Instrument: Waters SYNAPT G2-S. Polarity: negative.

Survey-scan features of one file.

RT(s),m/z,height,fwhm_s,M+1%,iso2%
33,381.163,2.8e2,46,-,-
39,397.158,4.1e2,23,-,-
39,186.112,4.1e2,26,-,-
39,345.142,3.9e2,18,-,-
42,138.860,3.9e2,46,-,-
42,383.142,3.6e2,32,-,-
45,489.303,3.0e2,35,-,-
45,223.133,3.0e2,15,-,-
45,248.909,2.6e2,64,-,-
45,211.001,2.1e2,29,-,-
48,128.929,1.8e2,26,-,-
51,159.894,3.2e2,32,-,-
51,257.042,3.1e2,218,-,-
51,133.013,2.7e2,29,-,-
51,338.067,2.6e2,46,-,-
51,488.309,2.2e2,46,-,-
51,161.894,2.1e2,12,-,-
51,323.122,2.1e2,17,-,-
51,190.888,2.1e2,35,-,-
51,182.009,2.0e2,81,-,-
51,254.042,1.8e2,14,-,-
51,206.975,1.7e2,20,-,-
54,174.860,2.6e2,17,-,-
54,158.892,2.5e2,38,-,-
54,179.858,2.5e2,20,-,-
54,208.917,2.3e2,52,-,-
54,164.895,1.7e2,43,-,-
54,285.207,1.5e2,26,-,-
57,337.183,3.9e2,26,-,-
57,425.080,3.4e2,81,-,-
57,328.183,2.9e2,20,-,-
57,194.906,2.8e2,29,-,-
57,628.268,2.7e2,58,-,-
57,165.020,2.4e2,215,-,-
57,176.859,2.2e2,26,-,-
57,174.828,2.0e2,20,-,-
57,118.966,1.9e2,145,-,-
57,295.175,1.9e2,20,-,-
57,378.157,1.6e2,20,-,-
57,237.043,1.5e2,84,-,-
57,287.150,1.2e2,23,-,-
62,175.959,3.8e2,145,-,-
62,616.235,3.6e2,35,-,-
62,410.162,3.4e2,32,-,-
62,160.892,3.2e2,35,-,-
62,152.035,2.3e2,38,-,-
62,283.190,2.2e2,87,-,-
62,323.189,2.2e2,46,-,-
62,283.155,2.0e2,75,-,-
62,223.008,1.5e2,29,-,-
62,239.020,1.5e2,29,-,-
62,455.103,1.2e2,38,-,-
65,342.201,3.5e2,101,-,-
65,475.173,3.5e2,58,-,-
65,267.159,3.1e2,52,-,-
65,178.948,2.5e2,38,-,-
65,253.145,1.3e2,20,-,-
68,172.988,2.8e2,32,-,-
68,231.931,2.6e2,69,-,-
68,180.989,2.5e2,130,-,-
68,274.982,1.6e2,26,-,-
68,178.978,1.3e2,26,-,-
71,212.979,3.2e2,203,-,-
71,239.067,2.7e2,105,-,-
71,342.198,2.2e2,29,-,-
71,240.026,1.7e2,116,-,-
71,176.951,1.6e2,29,-,-
74,425.258,4.1e2,12,-,-
74,135.971,3.6e2,84,-,-
74,241.047,3.0e2,203,-,-
74,281.140,1.8e2,49,-,-
74,209.084,1.4e2,23,-,-
74,223.098,1.3e2,26,-,-
74,441.301,1.2e2,55,-,-
77,126.905,4.0e2,119,-,-
77,223.120,1.6e2,12,-,-
77,323.151,1.3e2,29,-,-
77,114.936,1.0e2,15,-,-
80,395.252,2.6e2,32,-,-
80,216.047,2.1e2,26,-,-
80,942.641,2.1e2,70,-,-
80,171.103,1.5e2,55,-,-
83,514.323,2.9e2,58,-,-
83,313.104,2.3e2,58,-,-
83,967.662,2.2e2,64,-,-
83,153.973,1.7e2,130,-,-
83,101.981,1.5e2,24,-,-
83,160.976,1.4e2,49,-,-
86,395.262,1.5e2,32,-,-
91,250.145,2.0e2,125,-,-
91,337.169,2.0e2,113,-,-
91,201.113,2.0e2,121,-,-
91,323.156,1.9e2,41,-,-
91,381.174,1.9e2,26,-,-
91,215.128,1.8e2,52,-,-
91,351.152,1.7e2,29,-,-
91,269.139,1.7e2,79,-,-
91,100.926,1.6e2,58,-,-
91,186.036,1.6e2,58,-,-
91,169.086,1.6e2,50,-,-
91,162.020,1.5e2,32,-,-
91,269.174,1.4e2,23,-,-
91,157.931,1.3e2,32,-,-
91,301.069,1.1e2,26,-,-
91,247.064,1.0e2,23,-,-
94,348.953,3.5e2,47,-,-
94,346.053,2.7e2,14,-,-
94,788.976,2.7e2,78,-,-
94,219.102,2.5e2,29,-,-
94,267.147,2.0e2,32,-,-
94,249.151,2.0e2,26,-,-
94,255.196,1.8e2,35,-,-
94,171.065,1.8e2,67,-,-
94,253.144,1.8e2,20,-,-
94,295.184,1.6e2,52,-,-
94,285.206,1.6e2,29,-,-
94,281.176,1.6e2,32,-,-
94,197.021,1.5e2,52,-,-
94,449.294,1.5e2,64,-,-
94,278.140,1.4e2,40,-,-
94,154.014,1.4e2,55,-,-
94,327.125,1.3e2,20,-,-
94,271.190,1.2e2,20,-,-
97,161.893,1.5e2,37,-,-
97,254.041,1.4e2,29,-,-
97,323.125,1.4e2,35,-,-
100,124.040,2.4e2,116,-,-
100,227.128,2.2e2,32,-,-
100,323.185,2.2e2,24,-,-
100,338.208,1.6e2,26,-,-
100,208.986,1.6e2,47,-,-
103,287.067,2.9e2,96,-,-
103,161.013,2.0e2,174,-,-
103,222.042,2.0e2,40,-,-
103,297.168,2.0e2,55,-,-
103,510.311,1.8e2,145,-,-
103,354.201,1.5e2,38,-,-
103,214.018,1.3e2,15,-,-
103,350.125,1.3e2,26,-,-
106,269.139,1.7e2,79,-,-
106,338.065,1.5e2,58,-,-
106,220.025,1.4e2,23,-,-
106,382.178,1.2e2,23,-,-
106,471.333,1.2e2,61,-,-
109,197.963,4.0e2,200,-,-
109,1064.648,2.6e2,49,54,-
109,186.043,2.3e2,78,-,-
109,224.056,2.1e2,90,-,-
109,942.641,2.1e2,70,-,-
109,267.154,2.0e2,20,-,-
109,346.056,1.8e2,96,-,-
109,488.307,1.7e2,49,-,-
109,296.044,1.5e2,20,-,-
109,469.157,1.5e2,58,-,-
109,199.025,1.3e2,67,-,-
109,455.145,1.3e2,26,-,-
109,377.161,1.3e2,38,-,-
112,741.495,3.7e2,209,-,-
112,313.177,2.5e2,20,-,-
112,179.071,2.4e2,209,-,-
112,152.035,1.9e2,61,-,-
112,383.144,1.8e2,23,-,-
112,339.254,1.7e2,32,-,-
112,171.983,1.6e2,26,-,-
112,613.394,1.5e2,38,-,-
112,179.880,1.3e2,23,-,-
115,267.143,2.3e2,38,-,-
115,101.981,1.9e2,26,-,-
115,185.081,1.7e2,20,-,-
115,182.046,1.6e2,32,-,-
115,209.082,1.5e2,32,-,-
115,365.203,1.3e2,26,-,-
115,267.197,1.3e2,37,-,-
115,298.957,1.2e2,32,-,-
120,963.646,2.7e2,43,38,-
120,130.992,1.8e2,38,-,-
120,196.984,1.6e2,58,-,-
120,311.222,1.6e2,49,-,-
120,361.166,1.5e2,72,-,-
120,325.143,1.3e2,67,-,-
120,251.058,1.1e2,37,-,-
123,155.952,2.5e2,151,-,-
123,210.040,2.0e2,90,-,-
123,469.157,1.5e2,58,-,-
123,409.191,1.4e2,17,-,-
123,180.913,1.2e2,32,-,-
123,249.115,1.1e2,26,-,-
126,451.211,1.5e2,52,-,-
129,201.994,1.8e2,78,-,-
129,190.012,1.2e2,58,-,-
132,387.116,2.3e2,104,-,-
132,324.993,1.8e2,46,-,-
132,189.057,1.7e2,119,-,-
132,129.017,1.7e2,46,-,-
132,274.980,1.5e2,58,-,-
132,485.280,1.4e2,26,-,-
132,381.194,1.1e2,38,-,-
135,962.646,3.1e2,64,-,-
135,395.249,2.3e2,23,-,-
135,323.122,1.8e2,58,-,-
